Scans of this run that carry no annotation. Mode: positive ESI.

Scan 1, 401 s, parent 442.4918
strong (>30%): 176.084 177.113 188.112 209.179 229.211 291.235 309.282 343.285 375.247 379.271

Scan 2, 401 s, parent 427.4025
strong (>30%): 226.944 288.923 311.296 326.274 350.888 381.926 385.203 413.129 424.768 425.274

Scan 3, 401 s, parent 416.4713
strong (>30%): 108.859 167.062 171.070 355.127 371.940 373.700 375.190 385.125 396.259 396.330

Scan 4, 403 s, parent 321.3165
strong (>30%): 98.985 141.136 161.139 206.981 247.236 261.122 261.145 261.183 319.094 319.225

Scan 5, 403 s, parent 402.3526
strong (>30%): 146.907 157.982 252.918 253.219 275.072 294.750 328.175 334.258 338.151 400.189

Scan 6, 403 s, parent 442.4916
strong (>30%): 109.014 187.150 201.815 204.006 315.176 369.699 401.206 407.335 409.760 433.860

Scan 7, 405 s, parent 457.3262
strong (>30%): 142.936 273.158 290.308 315.178 435.266 437.298 437.344 440.169 454.910 455.190

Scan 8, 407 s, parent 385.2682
strong (>30%): 142.943 239.171 266.997 271.175 306.134 315.132 342.214 350.117 366.374 383.253

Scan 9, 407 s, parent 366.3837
strong (>30%): 159.002 199.102 202.990 243.816 281.134 323.341 324.340 347.227 364.241

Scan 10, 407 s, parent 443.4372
strong (>30%): 162.131 309.293 310.912 316.182 375.082 385.178 386.376 425.241 425.348 426.198

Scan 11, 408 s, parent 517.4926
strong (>30%): 133.085 179.929 188.099 374.212 385.180 395.257 472.309 511.915 515.279 515.965

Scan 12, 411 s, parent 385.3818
strong (>30%): 383.184
medium (5-30%): 185.938 273.151 338.389 340.196 347.338 376.224 383.020 383.086 385.383

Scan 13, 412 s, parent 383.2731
strong (>30%): 186.231 270.978 318.170 338.158 351.205 363.155 364.184 381.137 381.184 381.319

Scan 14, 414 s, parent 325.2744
strong (>30%): 127.105 227.138 228.090 246.745 267.194 273.151 282.279 314.109 323.246 323.277

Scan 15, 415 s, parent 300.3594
strong (>30%): 141.089 175.151 189.041 239.233 240.086 240.228 246.226 266.773 282.276 284.258

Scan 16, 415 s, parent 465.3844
strong (>30%): 255.230 454.790 463.295
medium (5-30%): 133.085 135.001 199.096 351.216 421.233 463.261 463.758

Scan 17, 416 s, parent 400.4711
strong (>30%): 231.095 311.294 312.293
medium (5-30%): 109.064 226.934 266.165 272.218 339.242 354.940 381.350

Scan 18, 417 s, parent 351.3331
strong (>30%): 115.084 209.041 209.830 285.255 310.014 315.326 328.672 331.307 335.292 349.180

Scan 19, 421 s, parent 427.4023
strong (>30%): 119.086 141.993 153.042 164.151 226.950 284.195 359.030 378.713 392.781 407.173

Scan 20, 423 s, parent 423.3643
strong (>30%): 135.004 162.057 271.193 335.339 347.252 370.196 371.180 376.157 402.210 405.219

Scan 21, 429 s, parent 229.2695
strong (>30%): 103.073 117.093 121.099 132.903 141.858 191.178 197.113 206.983 221.174 227.154

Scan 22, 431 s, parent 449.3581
strong (>30%): 369.298
medium (5-30%): 178.116 199.136 283.692 303.109 369.236 370.302 371.299 385.352 447.267

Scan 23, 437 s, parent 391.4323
strong (>30%): 123.139 149.032 181.078 187.147 205.090 207.029 251.193 320.314 372.316 389.271

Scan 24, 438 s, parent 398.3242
strong (>30%): 94.905 173.080 240.098 250.088 252.061 270.226 331.325 396.371
medium (5-30%): 175.035 188.142

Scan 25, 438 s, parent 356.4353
strong (>30%): 321.303 338.340 339.342
medium (5-30%): 117.078 142.119 157.141 295.283 303.309 321.327 338.407

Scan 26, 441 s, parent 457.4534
strong (>30%): 119.084 143.038 237.221 295.201 296.207 325.829 339.330 447.304 454.787 455.334

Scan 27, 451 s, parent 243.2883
strong (>30%): 101.121 129.091 145.185 149.132 152.091 218.004 241.171
medium (5-30%): 112.919

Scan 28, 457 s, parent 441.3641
strong (>30%): 167.111 235.212 257.198 267.033 300.675 357.332 372.232 381.284 398.293 439.285

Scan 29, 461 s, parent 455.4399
strong (>30%): 149.061 194.211 235.896 270.978 313.270 323.702 385.899 421.225 452.295 453.314

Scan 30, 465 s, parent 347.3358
strong (>30%): 105.068 178.998 228.992 240.092 247.060 251.032 287.110 332.380 345.142
medium (5-30%): 282.757

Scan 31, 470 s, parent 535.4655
strong (>30%): 90.948 200.069 321.194 360.695 396.291 467.309 532.325 532.369 533.354 533.400

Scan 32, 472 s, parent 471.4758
strong (>30%): 130.936 157.083 239.239 275.828 292.887 350.761 375.313 447.252 452.684 469.360

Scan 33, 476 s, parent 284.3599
strong (>30%): 101.059 114.136 130.093 149.130 157.128 195.177 196.176 218.116 247.244 280.770

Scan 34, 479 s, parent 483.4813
strong (>30%): 171.103 251.199 481.262 481.351
medium (5-30%): 107.085 155.072 325.268 382.241 466.371 481.305

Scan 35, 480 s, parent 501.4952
strong (>30%): 227.126 245.138 313.272 483.365 484.367
medium (5-30%): 189.111 226.865 272.198 481.348 484.427

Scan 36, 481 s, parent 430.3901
strong (>30%): 96.091 226.954 312.299 348.652 362.930 387.273 388.267 405.253 411.340 427.344

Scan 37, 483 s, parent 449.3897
strong (>30%): 145.097 183.122 270.291 306.256 314.995 315.023 381.295 389.221 403.283 447.299

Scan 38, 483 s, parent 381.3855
strong (>30%): 86.043 112.121 135.113 252.820 278.923 279.991 324.856 345.287 378.783 379.209

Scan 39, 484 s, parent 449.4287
strong (>30%): 243.937 333.186 355.732 378.775 381.292 382.310 402.295 411.659 429.354 447.232

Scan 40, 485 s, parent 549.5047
strong (>30%): 128.953 229.191 252.128 273.273 311.287 454.112 482.157 514.809 515.823 546.374

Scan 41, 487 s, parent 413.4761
strong (>30%): 395.364 396.365
medium (5-30%): 120.091 153.089 157.101 173.143 227.189 261.254 379.306 394.732

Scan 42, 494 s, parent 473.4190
strong (>30%): 135.001 246.141 270.979 277.138 309.194 397.336 429.922 455.363 471.274 471.327

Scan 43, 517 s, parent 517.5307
strong (>30%): 187.098
medium (5-30%): 139.148 188.099 191.101 255.230 255.271 313.311 313.964 314.313 514.363

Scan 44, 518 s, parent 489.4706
strong (>30%): 113.067 174.904 201.962 226.955 233.114 234.136 236.924 286.952 419.214 487.273

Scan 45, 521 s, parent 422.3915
strong (>30%): 217.200 219.172 226.946 270.981 311.234 327.272 328.264 352.907 419.284 420.869

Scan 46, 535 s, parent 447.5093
strong (>30%): 117.090 170.966 175.138 197.227 243.933 251.181 255.265 313.307 381.293 382.302

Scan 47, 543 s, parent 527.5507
strong (>30%): 134.092 256.959 358.066 385.957 452.147 457.779 520.604 525.282 525.409 525.569

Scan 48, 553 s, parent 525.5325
strong (>30%): 226.943 352.897 411.922 437.228 455.314 460.859 509.434 522.348 522.386 523.388

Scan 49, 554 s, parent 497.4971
strong (>30%): 226.990
medium (5-30%): 158.991 164.109 181.000 294.995 362.992 399.866 481.438 492.168 495.336

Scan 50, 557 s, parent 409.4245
strong (>30%): 170.201 189.013 202.995 255.837 270.975 292.284 323.225 340.081 345.023 382.376

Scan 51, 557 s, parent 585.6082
strong (>30%): 214.901 243.949 331.183 379.910 380.949 443.285 463.962 528.435 583.448 584.026

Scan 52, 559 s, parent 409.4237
strong (>30%): 135.033 271.041 409.425
medium (5-30%): 166.949 243.262 285.106 343.999 345.037 407.295 407.449

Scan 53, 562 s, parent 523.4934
strong (>30%): 521.499 523.496
medium (5-30%): 172.965 262.171 317.169 456.945 490.913 505.495 519.954 521.403

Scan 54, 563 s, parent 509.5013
strong (>30%): 127.949 132.990 142.951 188.851 421.238 439.257 507.320 507.386 507.784 507.815

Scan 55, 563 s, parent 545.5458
strong (>30%): 270.975
medium (5-30%): 134.997 136.008 193.146 209.037 262.144 339.045 424.663 481.263 542.274

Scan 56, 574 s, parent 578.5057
strong (>30%): 142.931 227.205 325.158 404.757 419.321 434.901 481.350 575.370 575.406 576.403

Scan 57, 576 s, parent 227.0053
strong (>30%): 158.964
medium (5-30%): 90.981 90.996 160.968 161.157 170.075 199.119 202.027 215.012 225.103

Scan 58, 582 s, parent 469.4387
strong (>30%): 226.953 265.082 265.961 270.978 315.995 356.122 403.177 441.259 451.369 467.376

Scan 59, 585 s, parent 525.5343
strong (>30%): 132.986 226.949 231.235 248.881 337.091 391.902 427.044 483.364 522.336 523.261

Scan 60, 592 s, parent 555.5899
strong (>30%): 226.955 553.427 553.921
medium (5-30%): 301.210 355.967 372.915 490.401 539.429 552.353 553.630

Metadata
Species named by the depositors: Homo sapiens
MS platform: maXis
Dataset: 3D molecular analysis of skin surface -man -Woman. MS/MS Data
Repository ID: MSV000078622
